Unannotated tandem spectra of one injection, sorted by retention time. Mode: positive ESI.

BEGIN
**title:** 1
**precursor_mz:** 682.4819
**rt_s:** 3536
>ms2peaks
252.2507 : 6 | 283.2669 : 7 | 297.3147 : 11 | 311.3453 : 25
496.5407 : 5 | 510.6204 : 5 | 536.1310 : 7 | 547.7843 : 8
562.6624 : 9 | 584.6993 : 9 | 593.7762 : 4 | 619.5482 : 7
664.9500 : 44 | 665.5797 : 100
END

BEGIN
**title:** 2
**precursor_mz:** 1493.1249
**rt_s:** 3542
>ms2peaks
605.6612 : 100 | 606.6564 : 82 | 745.6382 : 4 | 746.6543 : 65
747.6683 : 57
END

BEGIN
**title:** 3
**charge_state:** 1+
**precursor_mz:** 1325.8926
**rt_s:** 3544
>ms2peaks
439.2679 : 5 | 440.3522 : 6 | 495.3562 : 20 | 496.3500 : 25
497.3191 : 9 | 551.4011 : 14 | 552.4100 : 19 | 553.4796 : 8
607.5068 : 20 | 608.4891 : 34 | 609.5342 : 13 | 663.5319 : 59
664.5437 : 100 | 665.5430 : 52
END

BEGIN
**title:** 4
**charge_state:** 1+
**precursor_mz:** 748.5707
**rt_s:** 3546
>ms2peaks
184.0729 : 100 | 185.0765 : 22 | 186.0773 : 11 | 280.2991 : 2
607.5547 : 3
END

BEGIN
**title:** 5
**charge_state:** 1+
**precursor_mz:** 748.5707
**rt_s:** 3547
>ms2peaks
184.0291 : 45 | 185.0045 : 10 | 186.0118 : 3 | 605.6523 : 9
606.7127 : 14 | 607.6447 : 100
END

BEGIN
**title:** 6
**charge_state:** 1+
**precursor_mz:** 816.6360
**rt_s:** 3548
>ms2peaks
183.9780 : 100 | 184.9969 : 26 | 185.9569 : 9 | 432.3480 : 5
631.6301 : 3 | 757.5660 : 17 | 773.5730 : 3 | 798.7626 : 2
END

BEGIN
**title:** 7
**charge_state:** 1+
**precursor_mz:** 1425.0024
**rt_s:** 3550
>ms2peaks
639.0157 : 37 | 748.8248 : 53 | 789.0310 : 35 | 795.8754 : 46
811.6996 : 35 | 850.5243 : 33 | 1041.0521 : 31 | 1138.1250 : 31
1148.9991 : 33 | 1362.2488 : 43 | 1369.7979 : 60 | 1390.4100 : 69
1408.0547 : 100 | 1417.9813 : 50
END

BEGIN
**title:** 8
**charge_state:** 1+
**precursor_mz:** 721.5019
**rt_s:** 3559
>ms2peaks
183.9920 : 100 | 185.0375 : 14 | 575.6509 : 5 | 576.6982 : 2
579.9889 : 3 | 580.6349 : 12 | 597.5733 : 6 | 601.6613 : 4
606.7418 : 2 | 663.7549 : 3 | 703.7082 : 6
END

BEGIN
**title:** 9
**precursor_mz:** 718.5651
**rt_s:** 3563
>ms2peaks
183.9762 : 57 | 339.2776 : 15 | 340.2871 : 26 | 341.2842 : 15
365.2543 : 9 | 378.2867 : 67 | 379.2727 : 100 | 380.2480 : 54
392.2651 : 23 | 393.2775 : 34 | 394.2805 : 20 | 577.5646 : 45
699.6316 : 8 | 700.6132 : 36
END

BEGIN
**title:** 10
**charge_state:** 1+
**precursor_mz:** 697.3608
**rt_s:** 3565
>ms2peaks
305.2916 : 20 | 323.2854 : 100 | 339.9881 : 29 | 678.6817 : 3
679.6696 : 13 | 680.3402 : 47
END

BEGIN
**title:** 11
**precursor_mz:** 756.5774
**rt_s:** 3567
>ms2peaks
363.3099 : 18 | 364.3276 : 34 | 365.3045 : 26 | 366.2875 : 4
392.3524 : 71 | 393.3151 : 100 | 394.3132 : 53 | 615.6528 : 13
697.5754 : 14 | 737.6601 : 6 | 738.6595 : 26
END

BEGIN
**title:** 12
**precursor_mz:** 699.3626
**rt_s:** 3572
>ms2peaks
281.1324 : 4 | 305.2328 : 29 | 306.3417 : 5 | 307.3743 : 10
323.2932 : 95 | 324.2826 : 37 | 325.3176 : 56 | 340.0365 : 16
341.1642 : 8 | 341.9702 : 29 | 679.4504 : 7 | 680.3858 : 6
681.5684 : 35 | 682.3522 : 100
END

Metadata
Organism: Homo sapiens
Mass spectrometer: LTQ Orbitrap Velos
Treatment: MERS-CoV delta16 mutant infection
Material: Calu-3 2B4 cells
Method: lipidomics, positive mode
Time: 24 hours
Study: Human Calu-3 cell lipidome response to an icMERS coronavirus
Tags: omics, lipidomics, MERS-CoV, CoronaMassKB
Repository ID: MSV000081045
